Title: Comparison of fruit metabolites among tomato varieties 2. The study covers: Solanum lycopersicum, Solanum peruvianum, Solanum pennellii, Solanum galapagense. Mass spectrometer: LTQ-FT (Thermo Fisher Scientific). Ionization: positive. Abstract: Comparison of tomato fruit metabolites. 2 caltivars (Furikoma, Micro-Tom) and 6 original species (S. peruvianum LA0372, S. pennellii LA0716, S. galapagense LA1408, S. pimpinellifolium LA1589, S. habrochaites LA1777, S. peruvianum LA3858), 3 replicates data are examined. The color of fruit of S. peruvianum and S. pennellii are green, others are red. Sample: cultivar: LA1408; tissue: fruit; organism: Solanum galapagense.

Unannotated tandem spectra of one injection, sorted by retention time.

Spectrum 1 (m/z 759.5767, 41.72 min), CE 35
  496.408;100
  478.505;72
  503.457;67
  502.407;57
  497.515;46
  281.197;24
  521.525;23
  574.583;22
  428.855;17
  321.078;16
  479.493;15
  467.321;14
  654.936;14
  618.652;11
  419.259;7
  698.281;4
  707.564;4

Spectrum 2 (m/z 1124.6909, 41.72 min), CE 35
  1066.609;100
  1065.603;63
  1106.626;26
  1105.625;14
  995.582;7
  994.523;5
  1038.598;4
  1067.679;3

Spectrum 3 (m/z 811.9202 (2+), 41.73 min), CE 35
  737.459;100
  680.619;53
  736.628;31
  788.997;23
  1166.543;13
  666.647;13
  723.491;13
  1165.580;11
  794.124;10
  681.439;8
  1223.503;7
  1164.654;6
  722.699;5
  1066.473;5
  1067.511;5
  1222.529;4
  728.999;4
  738.488;4

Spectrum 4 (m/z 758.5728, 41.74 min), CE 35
  478.531;100
  496.478;78
  502.293;60
  520.414;47
  735.316;36
  575.407;19
  573.535;7
  455.467;6

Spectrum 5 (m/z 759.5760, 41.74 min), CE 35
  496.285;100
  502.350;100
  497.360;35
  478.314;35
  741.053;29
  618.815;29
  335.333;21
  266.082;20
  479.401;17
  639.184;12
  443.406;10
  481.291;9
  503.553;9
  713.161;9
  543.532;8
  393.376;8
  265.204;7
  623.442;7
  250.239;6
  574.562;6
  724.664;5
  521.360;5
  576.412;4

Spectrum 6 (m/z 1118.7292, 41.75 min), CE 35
  1100.462;100
  1072.509;81
  880.513;63
  1101.073;55
  768.499;48
  783.075;43
  609.242;42
  1097.018;40
  987.359;24
  808.318;17
  795.650;16
  1091.699;11
  791.712;11

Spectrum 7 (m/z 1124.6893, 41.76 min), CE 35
  1066.589;100
  1106.613;23
  1065.746;19
  995.582;8
  1038.534;5
  1105.864;3
  1096.560;3
  1067.551;3

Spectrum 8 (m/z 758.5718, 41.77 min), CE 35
  496.427;100
  502.305;51
  617.266;50
  478.349;30
  573.132;24
  476.152;14
  251.022;11
  575.212;10
  660.753;9
  520.244;9
  443.439;8
  752.540;6

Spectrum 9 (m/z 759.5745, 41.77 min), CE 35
  502.170;100
  497.464;88
  496.406;70
  503.052;58
  478.528;20
  520.220;14
  746.397;13
  574.228;13
  319.139;11
  281.208;8
  364.216;7
  576.545;7
  521.395;7
  416.038;6
  618.111;5
  415.093;5
  479.574;5
  341.984;5
  517.715;4

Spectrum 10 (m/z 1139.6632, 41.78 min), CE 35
  1081.520;100
  1121.608;40
  1010.528;5
  1082.512;4
  1053.598;4

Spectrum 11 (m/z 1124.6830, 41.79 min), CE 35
  1066.607;100
  1065.700;28
  1106.664;25
  995.595;7
  1105.872;6
  1038.617;5
  1096.609;4

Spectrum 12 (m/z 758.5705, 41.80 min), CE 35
  502.352;100
  496.310;83
  478.414;52
  712.632;17
  577.378;8
  573.569;8
  480.662;5
  443.336;4

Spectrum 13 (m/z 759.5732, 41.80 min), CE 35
  502.204;100
  497.234;70
  503.197;57
  741.433;51
  496.369;44
  479.039;40
  576.661;38
  479.661;34
  643.658;31
  520.185;21
  543.734;15
  445.170;14
  485.272;13
  739.156;8
  464.308;8

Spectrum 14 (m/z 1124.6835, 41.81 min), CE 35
  1066.606;100
  1065.579;67
  1106.574;26
  1105.564;16
  995.640;6
  994.551;6
  1038.610;4
  1096.592;3

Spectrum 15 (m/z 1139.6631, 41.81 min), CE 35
  1081.564;100
  1121.606;41
  1010.475;5

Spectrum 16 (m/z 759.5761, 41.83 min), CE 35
  496.312;100
  503.471;84
  502.384;56
  497.293;44
  478.578;41
  575.163;27
  479.407;17
  281.956;15
  573.319;12
  420.364;11
  659.493;11
  341.984;11
  608.305;10
  476.291;8
  600.363;6
  557.621;5
  520.114;5
  347.288;3

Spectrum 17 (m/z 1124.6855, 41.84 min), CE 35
  1066.585;100
  1065.641;54
  1106.664;22
  1105.814;15
  995.639;7
  994.532;4
  1038.621;4

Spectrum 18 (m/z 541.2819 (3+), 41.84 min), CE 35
  736.532;100
  491.417;12
  509.696;10
  525.654;6
  680.108;5
  498.075;4

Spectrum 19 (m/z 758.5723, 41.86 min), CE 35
  496.395;100
  502.353;37
  570.914;34
  520.335;34
  573.281;23
  522.232;19
  717.278;18
  305.153;12
  561.384;7
  478.463;6

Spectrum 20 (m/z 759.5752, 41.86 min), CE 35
  497.513;100
  503.349;71
  747.119;68
  479.194;60
  570.405;53
  478.379;36
  420.396;26
  502.392;23
  733.570;22
  576.590;21
  496.369;21
  699.169;13
  723.415;13
  618.558;11
  519.342;8
  739.605;6

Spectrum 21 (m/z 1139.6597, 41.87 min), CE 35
  1081.515;100
  1121.546;40
  1010.501;5
  1053.496;4
  1082.522;3

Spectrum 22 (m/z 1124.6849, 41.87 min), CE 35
  1066.627;100
  1065.630;71
  1106.630;26
  1105.710;16
  995.649;7
  994.592;6
  1038.579;4
  1096.701;3
  1095.604;3

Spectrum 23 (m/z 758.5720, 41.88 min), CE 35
  502.469;100
  496.421;63
  478.394;52
  520.093;37
  617.791;18
  279.094;18
  727.139;13
  720.088;11
  561.297;9

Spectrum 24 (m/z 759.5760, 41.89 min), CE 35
  496.412;100
  502.317;81
  503.337;52
  497.395;51
  478.503;41
  549.087;18
  576.313;15
  521.474;13
  579.191;12
  576.976;12
  443.079;10
  661.681;9
  253.141;8
  525.291;8
  520.574;6
  569.303;5
  698.197;4
  463.327;4

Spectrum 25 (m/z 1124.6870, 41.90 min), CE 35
  1066.591;100
  1065.550;33
  1106.592;25
  1105.556;7
  995.616;6
  1096.594;4
  1038.688;3
  994.437;3

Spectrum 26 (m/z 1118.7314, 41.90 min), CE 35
  1101.153;100
  763.559;97
  1100.492;91
  657.443;82
  733.251;61
  667.708;47
  885.352;38
  504.395;37
  680.328;32
  631.664;29
  780.290;27
  909.307;27
  609.163;22
  574.219;20
  610.451;10

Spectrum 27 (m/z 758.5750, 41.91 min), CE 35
  502.399;100
  496.292;72
  443.029;44
  444.483;19
  575.711;16
  478.429;16
  567.144;13
  573.293;12
  617.322;8
  616.440;4

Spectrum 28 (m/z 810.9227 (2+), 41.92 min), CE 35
  736.568;100
  680.083;52
  1164.532;20
  788.062;17
  666.073;16
  722.523;13
  737.434;11
  1165.513;9
  1221.489;8
  1065.491;8
  793.179;7
  1222.484;5
  671.096;4
  308.180;4
  1066.527;3
  680.955;3
  994.382;3
  538.260;3

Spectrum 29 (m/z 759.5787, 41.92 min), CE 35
  502.513;100
  497.367;95
  496.446;83
  478.188;65
  479.102;62
  503.439;38
  575.338;18
  520.368;17
  732.753;17
  462.967;16
  281.126;8
  576.601;7
  413.233;6
  632.482;5
  533.504;5

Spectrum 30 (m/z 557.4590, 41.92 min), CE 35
  539.325;100
  521.502;83
  415.405;15
  503.406;14
  487.590;12
  409.231;11
  423.386;10
  437.383;8
  387.424;8
  451.403;8
  405.260;7
  459.506;6
  383.403;6
  279.210;6
  473.479;5
  369.358;5
  433.387;5
  317.343;5
  325.287;5
  501.392;5
  265.334;5
  373.421;4
  395.355;4
  413.460;4
  465.473;4
  455.193;4
  397.476;4
  339.337;4

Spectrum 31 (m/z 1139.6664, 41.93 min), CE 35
  1081.526;100
  1121.539;36
  1010.430;4
  1082.536;4

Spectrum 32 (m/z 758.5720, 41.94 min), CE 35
  502.508;100
  496.346;86
  478.517;59
  730.941;55
  575.695;47
  520.096;35
  341.082;26
  419.133;25
  643.308;12
  540.141;7

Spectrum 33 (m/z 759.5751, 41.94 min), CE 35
  497.240;100
  503.482;80
  502.438;78
  479.469;67
  618.466;66
  496.106;56
  575.120;52
  573.842;43
  478.420;26
  547.158;12
  576.585;10
  422.355;9
  642.390;7
  444.875;7

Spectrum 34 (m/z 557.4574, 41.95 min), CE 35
  539.396;100
  521.410;98
  503.350;27
  415.415;21
  487.505;14
  423.468;11
  451.432;11
  433.323;9
  459.384;9
  387.365;8
  331.380;8
  401.440;8
  437.454;7
  429.481;7
  473.458;6
  395.330;6
  369.297;6
  317.387;6
  295.324;6
  405.271;6
  339.255;5
  445.395;5
  383.401;5
  299.286;5
  397.386;5
  441.519;5
  409.492;5
  365.267;5

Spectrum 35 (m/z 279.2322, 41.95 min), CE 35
  261.325;100
  243.200;85
  209.176;40
  137.114;40
  195.086;38
  123.124;35
  223.241;33
  173.164;22
  187.206;21
  205.146;21
  191.244;20
  81.052;19
  179.181;19
  163.210;18
  181.087;17
  161.136;14
  219.255;11
  159.173;9
  167.163;8
  237.245;7
  139.147;5
  235.142;5
  111.130;4
  183.116;4
  133.146;4
  93.063;4
  153.136;4
  131.089;4

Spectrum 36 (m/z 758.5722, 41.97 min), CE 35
  502.501;100
  478.370;84
  496.384;43
  476.403;12
  550.250;11
  741.442;11
  616.815;11
  376.132;10
  561.638;10
  469.014;10
  575.569;8
  577.450;6
  680.764;4

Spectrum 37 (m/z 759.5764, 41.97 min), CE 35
  502.400;100
  496.370;77
  503.455;38
  497.407;30
  341.261;20
  478.369;16
  479.297;14
  719.732;10
  599.339;7
  520.378;7
  441.270;6
  573.693;6
  521.436;5
  741.283;4
  516.458;4

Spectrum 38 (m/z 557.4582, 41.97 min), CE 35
  539.350;100
  521.432;93
  503.452;19
  415.342;13
  409.322;10
  423.390;10
  501.501;10
  387.404;10
  487.567;9
  401.418;8
  451.445;7
  459.426;7
  473.513;7
  317.328;7
  369.383;6
  429.449;6
  279.315;6
  405.330;6
  397.371;6
  437.443;5
  465.433;5
  325.325;5
  413.426;5
  433.370;5
  383.393;5
  391.286;5
  353.395;5
  303.217;4

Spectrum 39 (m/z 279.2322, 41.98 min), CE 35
  261.229;100
  243.275;99
  209.227;55
  137.176;45
  95.129;35
  223.227;32
  165.201;29
  195.139;28
  151.132;27
  177.219;24
  173.186;22
  163.144;22
  181.131;21
  205.091;21
  179.220;21
  187.224;21
  161.202;20
  109.111;19
  81.112;18
  191.124;18
  147.193;15
  145.174;11
  131.161;10
  237.205;9
  133.000;9
  167.139;9
  193.131;8
  135.157;7

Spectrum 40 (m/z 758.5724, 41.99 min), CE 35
  502.414;100
  496.221;97
  478.305;35
  573.458;27
  575.358;12
  616.377;9
  525.489;8

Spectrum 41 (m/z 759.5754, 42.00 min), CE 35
  503.501;100
  502.486;79
  478.402;60
  496.387;31
  479.432;21
  520.319;18
  497.256;16
  741.589;13
  423.042;12
  523.343;10
  533.404;9
  576.496;9
  445.411;6
  525.108;5
  671.124;5

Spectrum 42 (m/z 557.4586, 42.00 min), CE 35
  539.346;100
  521.428;88
  503.411;17
  415.471;15
  487.408;10
  401.416;10
  459.405;10
  387.299;9
  409.323;8
  423.442;8
  405.251;7
  429.350;6
  437.367;6
  473.448;6
  451.232;6
  279.162;6
  513.726;5
  383.450;5
  349.314;5
  373.298;5
  433.450;5
  335.311;5
  419.411;5
  325.359;5
  447.472;5
  339.195;5
  293.285;5
  397.384;4

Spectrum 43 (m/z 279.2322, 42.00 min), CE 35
  261.216;100
  243.268;77
  95.123;40
  209.220;38
  195.116;37
  223.229;37
  123.145;31
  151.150;27
  165.122;22
  179.152;20
  191.176;20
  181.122;19
  187.237;17
  205.156;16
  177.188;16
  163.103;14
  161.121;11
  149.166;10
  159.207;8
  167.172;8
  237.270;7
  133.166;7
  145.185;6
  135.120;6
  97.088;5
  107.105;4
  215.222;4
  183.116;3

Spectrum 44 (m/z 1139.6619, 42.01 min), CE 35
  1081.527;100
  1121.587;35
  1010.571;5
  1111.594;3

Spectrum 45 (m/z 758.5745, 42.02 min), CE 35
  502.433;100
  496.398;79
  478.559;22
  575.719;16
  727.432;12
  427.965;11
  616.420;11
  572.702;9
  520.335;9
  573.742;4
  644.213;4

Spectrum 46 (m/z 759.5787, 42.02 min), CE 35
  496.225;100
  502.432;41
  503.272;40
  478.393;32
  520.444;28
  497.686;25
  515.900;13
  499.228;10
  555.019;9
  400.030;9
  446.848;9
  497.018;8
  586.081;8
  574.267;8
  479.568;5

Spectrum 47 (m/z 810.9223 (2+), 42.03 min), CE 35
  736.315;100
  680.086;84
  736.956;84
  1164.530;32
  788.101;32
  722.590;21
  666.090;21
  1165.563;15
  793.490;14
  1065.449;12
  1221.473;11
  727.721;11
  1222.475;8
  680.972;7
  792.815;7
  1066.557;6
  994.383;5
  995.468;5
  538.352;4
  801.619;4
  671.585;4
  456.213;4
  723.461;3
  788.971;3
  1166.647;3
  308.169;3

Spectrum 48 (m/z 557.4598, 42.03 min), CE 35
  539.368;100
  521.438;94
  503.387;15
  415.468;12
  473.386;10
  487.522;10
  451.449;8
  387.395;7
  409.242;7
  513.858;6
  459.487;6
  405.128;6
  437.407;6
  401.490;6
  433.281;6
  423.488;6
  501.486;5
  279.214;5
  381.272;5
  429.395;5
  369.349;5
  419.382;5
  397.248;5
  383.353;5
  373.378;4
  545.348;4
  367.367;4
  317.303;4

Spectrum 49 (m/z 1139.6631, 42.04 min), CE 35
  1081.553;100
  1121.561;38
  1010.517;5
  1082.568;4
  1111.486;3

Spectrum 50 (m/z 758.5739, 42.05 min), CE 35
  502.330;100
  496.589;81
  478.214;43
  477.098;18
  715.327;15
  722.453;14
  530.441;14
  520.497;8
  573.347;5
  586.240;5
  740.188;5
  742.299;4
  705.401;4

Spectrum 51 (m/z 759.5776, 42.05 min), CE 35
  496.229;100
  478.438;71
  502.166;48
  521.323;32
  502.866;24
  575.526;22
  576.370;22
  503.660;19
  631.673;17
  596.231;14
  661.536;11
  597.084;7
  281.002;6
  520.282;5
  529.066;4
  465.039;4
